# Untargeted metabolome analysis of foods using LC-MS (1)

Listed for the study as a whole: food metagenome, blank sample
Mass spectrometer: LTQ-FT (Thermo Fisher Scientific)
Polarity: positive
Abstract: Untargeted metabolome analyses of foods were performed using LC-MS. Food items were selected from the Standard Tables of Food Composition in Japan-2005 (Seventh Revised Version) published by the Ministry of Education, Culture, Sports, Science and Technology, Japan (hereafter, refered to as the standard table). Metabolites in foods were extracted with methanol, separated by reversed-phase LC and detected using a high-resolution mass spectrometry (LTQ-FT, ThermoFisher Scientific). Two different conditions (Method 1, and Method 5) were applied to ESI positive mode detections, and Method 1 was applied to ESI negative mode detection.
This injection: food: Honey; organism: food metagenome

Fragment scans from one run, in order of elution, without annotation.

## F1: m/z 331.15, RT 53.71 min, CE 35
151.095 (6), 189.057 (6), 203.234 (3), 207.130 (3), 215.127 (3), 281.132 (5), 285.197 (3), 287.112 (29), 289.180 (2), 313.228 (100)

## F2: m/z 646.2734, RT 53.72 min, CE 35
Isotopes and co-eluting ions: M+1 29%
452.346 (5), 466.375 (21), 484.311 (100)

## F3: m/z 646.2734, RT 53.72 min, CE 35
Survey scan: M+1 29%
452.404 (3), 453.468 (5), 466.439 (14), 467.407 (29), 484.364 (59), 485.384 (100), 531.468 (2), 555.894 (3), 557.010 (4), 629.331 (10)

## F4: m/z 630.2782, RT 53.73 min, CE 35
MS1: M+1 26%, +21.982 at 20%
436.350 (74), 450.442 (14), 454.389 (25), 466.467 (70), 468.387 (100), 483.667 (8), 484.408 (59), 575.188 (5), 585.434 (7), 612.553 (6)

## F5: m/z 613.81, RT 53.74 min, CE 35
385.096 (100), 419.402 (33), 421.010 (20), 437.260 (19), 450.429 (40), 452.379 (59), 558.546 (22), 595.218 (34), 596.305 (51), 604.398 (29)

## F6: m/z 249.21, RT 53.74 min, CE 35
79.081 (5), 128.980 (4), 173.028 (100), 189.045 (11), 190.904 (6), 193.150 (8), 208.115 (9), 221.097 (7), 231.034 (43), 240.173 (9)

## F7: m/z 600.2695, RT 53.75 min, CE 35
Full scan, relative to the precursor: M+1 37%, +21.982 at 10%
420.430 (11), 436.343 (88), 438.282 (100), 454.265 (88), 540.190 (3), 564.371 (6), 581.134 (3), 582.249 (4), 583.252 (2), 591.522 (2)

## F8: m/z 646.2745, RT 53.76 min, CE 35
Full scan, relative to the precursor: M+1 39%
452.360 (4), 453.502 (5), 466.380 (6), 467.451 (20), 484.342 (55), 485.422 (100), 575.630 (2), 589.207 (2), 601.515 (3), 629.301 (7)

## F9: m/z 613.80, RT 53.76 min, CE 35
385.037 (100), 389.169 (34), 437.296 (34), 448.454 (44), 468.232 (32), 470.461 (41), 508.086 (37), 567.144 (37), 583.229 (58), 596.208 (48)

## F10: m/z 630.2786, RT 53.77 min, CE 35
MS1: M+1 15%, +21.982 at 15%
291.321 (7), 436.499 (10), 450.497 (8), 454.298 (15), 466.474 (100), 468.311 (82), 484.353 (41), 569.211 (7), 575.345 (8), 612.523 (13)

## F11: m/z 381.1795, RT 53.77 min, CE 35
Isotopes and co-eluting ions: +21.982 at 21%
147.042 (4), 217.195 (10), 218.093 (4), 235.175 (100), 261.124 (28), 363.137 (14), 364.272 (2)

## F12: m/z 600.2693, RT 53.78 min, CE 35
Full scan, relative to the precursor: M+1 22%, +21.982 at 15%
220.057 (5), 420.406 (10), 436.331 (100), 438.252 (73), 454.383 (74), 480.215 (5), 554.229 (6), 555.647 (5), 581.791 (5), 582.487 (10)

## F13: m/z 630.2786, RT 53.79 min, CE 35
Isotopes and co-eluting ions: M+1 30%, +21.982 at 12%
353.357 (2), 436.255 (22), 450.357 (16), 454.204 (24), 466.374 (45), 468.328 (100), 483.380 (4), 484.281 (50), 594.274 (4), 612.268 (7)

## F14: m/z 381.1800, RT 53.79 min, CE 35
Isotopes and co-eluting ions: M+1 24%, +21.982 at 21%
147.019 (5), 217.090 (9), 218.190 (5), 235.108 (100), 261.104 (36), 363.188 (15)

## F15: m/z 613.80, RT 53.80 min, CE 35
385.121 (100), 417.359 (39), 452.467 (53), 504.599 (35), 553.341 (34), 568.392 (52), 577.752 (38), 586.670 (67), 595.268 (87), 596.286 (96)

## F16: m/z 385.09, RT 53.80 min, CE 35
259.068 (15), 276.954 (30), 294.902 (64), 320.977 (9), 325.115 (33), 349.102 (31), 349.932 (8), 357.215 (8), 366.359 (57), 367.143 (100)

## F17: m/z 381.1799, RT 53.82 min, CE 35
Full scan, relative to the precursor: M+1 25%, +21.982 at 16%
147.039 (4), 217.200 (8), 218.101 (4), 235.185 (100), 261.068 (24), 363.261 (9)

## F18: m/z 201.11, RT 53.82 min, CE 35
123.022 (3), 182.910 (100), 192.158 (4)

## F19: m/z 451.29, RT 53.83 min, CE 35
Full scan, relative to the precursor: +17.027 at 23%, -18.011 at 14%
271.140 (29), 288.953 (74), 360.995 (31), 397.111 (19), 405.069 (34), 405.698 (21), 415.172 (16), 420.487 (18), 433.177 (100), 434.300 (84)

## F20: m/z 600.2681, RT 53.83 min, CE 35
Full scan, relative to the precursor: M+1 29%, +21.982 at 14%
420.247 (5), 436.416 (100), 438.270 (63), 454.296 (58), 464.264 (4), 485.193 (5), 492.155 (5), 581.249 (8), 582.491 (9), 587.278 (17)

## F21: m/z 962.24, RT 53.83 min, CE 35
686.115 (40), 767.459 (46), 799.660 (36), 800.356 (39), 872.053 (100), 910.557 (65), 918.304 (42), 933.522 (71), 934.757 (50), 953.840 (49)

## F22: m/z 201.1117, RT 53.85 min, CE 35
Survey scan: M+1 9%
164.963 (2), 182.933 (100)

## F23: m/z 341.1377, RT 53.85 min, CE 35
137.031 (15), 161.183 (5), 175.034 (21), 178.894 (6), 199.019 (6), 281.302 (8), 311.216 (49), 312.197 (7), 313.185 (5), 323.258 (100)

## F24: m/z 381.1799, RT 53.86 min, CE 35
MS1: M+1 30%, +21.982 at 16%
141.162 (5), 218.088 (11), 235.195 (100), 236.171 (73), 261.107 (25), 262.138 (31), 311.034 (8), 336.391 (16), 337.273 (9), 364.305 (54)

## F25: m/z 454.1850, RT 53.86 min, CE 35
255.037 (3), 300.142 (4), 374.263 (8), 390.243 (3), 392.302 (8), 408.391 (5), 410.374 (4), 418.102 (9), 436.117 (100), 437.281 (7)

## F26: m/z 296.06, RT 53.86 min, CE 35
255.033 (100), 272.759 (13), 277.119 (4), 278.203 (6)

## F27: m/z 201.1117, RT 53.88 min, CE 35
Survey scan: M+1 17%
182.952 (100)

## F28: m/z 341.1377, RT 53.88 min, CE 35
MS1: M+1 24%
137.001 (32), 175.024 (12), 186.018 (4), 234.976 (4), 239.198 (4), 295.299 (10), 311.279 (23), 312.176 (4), 312.997 (6), 323.147 (100)

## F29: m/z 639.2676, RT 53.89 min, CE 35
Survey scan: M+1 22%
439.205 (100), 459.164 (4), 494.389 (2), 594.387 (2), 621.422 (2)

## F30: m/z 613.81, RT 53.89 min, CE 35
385.129 (24), 392.342 (21), 413.039 (24), 417.291 (22), 451.013 (32), 469.177 (24), 578.471 (20), 595.370 (93), 596.219 (100), 604.545 (50)

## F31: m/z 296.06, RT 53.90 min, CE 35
255.062 (100), 272.766 (11), 277.151 (2), 278.200 (7)

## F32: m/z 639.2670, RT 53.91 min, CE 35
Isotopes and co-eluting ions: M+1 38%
439.194 (100), 439.795 (2), 621.263 (5)

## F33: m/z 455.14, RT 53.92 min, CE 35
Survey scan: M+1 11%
237.105 (6), 255.042 (60), 272.831 (4), 300.188 (3), 391.784 (2), 410.398 (2), 418.242 (6), 419.257 (2), 436.198 (70), 437.201 (100)

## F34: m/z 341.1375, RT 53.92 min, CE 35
137.005 (16), 175.067 (15), 214.181 (3), 217.088 (4), 294.178 (4), 294.944 (5), 311.058 (24), 312.210 (8), 313.233 (9), 323.163 (100)

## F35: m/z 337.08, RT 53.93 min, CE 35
239.166 (4), 243.733 (6), 279.228 (7), 291.052 (16), 293.308 (7), 296.036 (100), 314.014 (20), 314.886 (3), 319.130 (54), 322.159 (5)

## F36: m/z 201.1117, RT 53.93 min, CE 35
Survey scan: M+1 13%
137.943 (3), 142.068 (5), 171.835 (5), 173.957 (4), 174.947 (2), 183.881 (100), 184.950 (2), 193.087 (10)

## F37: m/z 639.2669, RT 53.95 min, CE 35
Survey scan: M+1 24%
439.243 (100)

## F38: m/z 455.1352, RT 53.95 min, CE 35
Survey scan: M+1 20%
236.847 (8), 253.957 (2), 255.001 (52), 272.803 (6), 299.994 (2), 392.361 (2), 418.189 (2), 436.157 (45), 437.209 (100)

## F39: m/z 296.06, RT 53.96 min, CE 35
255.012 (100), 272.765 (13)

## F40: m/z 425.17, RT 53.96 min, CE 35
405.108 (6), 407.159 (100)

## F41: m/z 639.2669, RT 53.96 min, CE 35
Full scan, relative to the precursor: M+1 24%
439.268 (44), 440.333 (100), 468.081 (4), 514.521 (4), 540.086 (6), 612.884 (2), 621.848 (3), 622.539 (3)

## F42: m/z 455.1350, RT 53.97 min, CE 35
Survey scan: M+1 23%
237.012 (7), 254.979 (60), 272.732 (5), 418.304 (3), 436.171 (69), 437.115 (100)

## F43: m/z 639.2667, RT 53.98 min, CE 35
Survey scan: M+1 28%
336.027 (2), 439.224 (64), 440.250 (100), 530.717 (3), 592.035 (2), 622.320 (4)

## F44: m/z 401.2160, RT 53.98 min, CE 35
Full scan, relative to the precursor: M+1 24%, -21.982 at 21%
182.922 (15), 200.913 (41), 241.151 (24), 244.154 (15), 255.314 (11), 275.184 (18), 283.077 (15), 341.412 (26), 365.402 (22), 383.385 (100)

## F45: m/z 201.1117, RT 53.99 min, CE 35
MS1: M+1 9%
124.094 (6), 138.142 (3), 155.812 (3), 157.085 (7), 160.203 (5), 171.144 (3), 173.929 (10), 184.004 (100), 187.118 (8), 192.995 (3)

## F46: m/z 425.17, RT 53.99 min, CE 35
405.081 (4), 407.178 (100)

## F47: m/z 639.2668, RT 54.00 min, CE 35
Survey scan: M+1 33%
439.217 (59), 440.196 (100), 595.452 (3), 604.320 (4), 622.113 (4)

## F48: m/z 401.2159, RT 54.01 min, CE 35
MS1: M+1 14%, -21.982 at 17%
155.011 (7), 183.073 (17), 197.039 (13), 200.930 (37), 238.898 (20), 267.770 (7), 287.262 (7), 313.056 (8), 341.269 (36), 383.265 (100)

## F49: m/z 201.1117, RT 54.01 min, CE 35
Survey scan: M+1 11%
183.885 (100), 193.129 (5)

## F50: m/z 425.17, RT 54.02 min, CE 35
405.037 (3), 407.169 (100)

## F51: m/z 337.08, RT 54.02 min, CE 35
193.803 (6), 244.275 (6), 275.246 (5), 277.081 (6), 291.008 (14), 296.070 (100), 301.134 (10), 309.346 (7), 313.922 (21), 319.114 (32)

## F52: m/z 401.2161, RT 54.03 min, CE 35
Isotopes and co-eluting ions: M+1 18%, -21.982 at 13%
200.913 (88), 239.038 (27), 253.127 (14), 267.104 (23), 311.247 (44), 325.907 (14), 341.298 (52), 365.432 (29), 383.219 (100), 392.053 (14)

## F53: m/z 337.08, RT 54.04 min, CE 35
190.174 (5), 203.233 (5), 222.135 (5), 244.052 (4), 277.203 (7), 286.214 (7), 291.208 (17), 296.122 (100), 313.882 (34), 319.306 (12)

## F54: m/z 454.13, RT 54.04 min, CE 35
253.028 (6), 254.117 (5), 300.203 (3), 392.228 (2), 418.282 (4), 435.316 (18), 436.163 (100)

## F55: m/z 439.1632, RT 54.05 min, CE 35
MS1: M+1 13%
195.119 (2), 221.074 (7), 239.055 (100), 256.827 (11), 348.950 (4), 379.212 (3), 420.451 (3), 421.199 (33)

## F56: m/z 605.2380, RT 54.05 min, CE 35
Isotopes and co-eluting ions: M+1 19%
277.074 (45), 405.265 (100), 417.072 (61), 435.221 (20), 443.134 (59), 507.998 (22), 515.594 (24), 561.282 (19), 586.450 (53), 587.384 (38)

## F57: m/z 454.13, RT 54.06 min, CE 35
252.994 (6), 254.120 (4), 392.102 (3), 408.185 (3), 418.183 (3), 435.324 (17), 436.168 (100)

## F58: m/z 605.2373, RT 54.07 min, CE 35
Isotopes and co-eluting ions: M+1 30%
277.222 (26), 312.188 (17), 370.188 (13), 405.122 (100), 444.200 (26), 507.504 (18), 558.406 (24), 573.707 (25), 587.151 (45), 588.229 (37)

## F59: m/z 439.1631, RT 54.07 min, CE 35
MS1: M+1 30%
195.105 (3), 221.073 (7), 239.125 (100), 256.724 (8), 319.053 (3), 349.059 (5), 379.275 (2), 421.200 (28)

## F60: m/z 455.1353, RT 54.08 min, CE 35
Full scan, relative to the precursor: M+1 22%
236.974 (5), 255.020 (58), 256.084 (7), 272.776 (5), 437.133 (100), 438.235 (29)
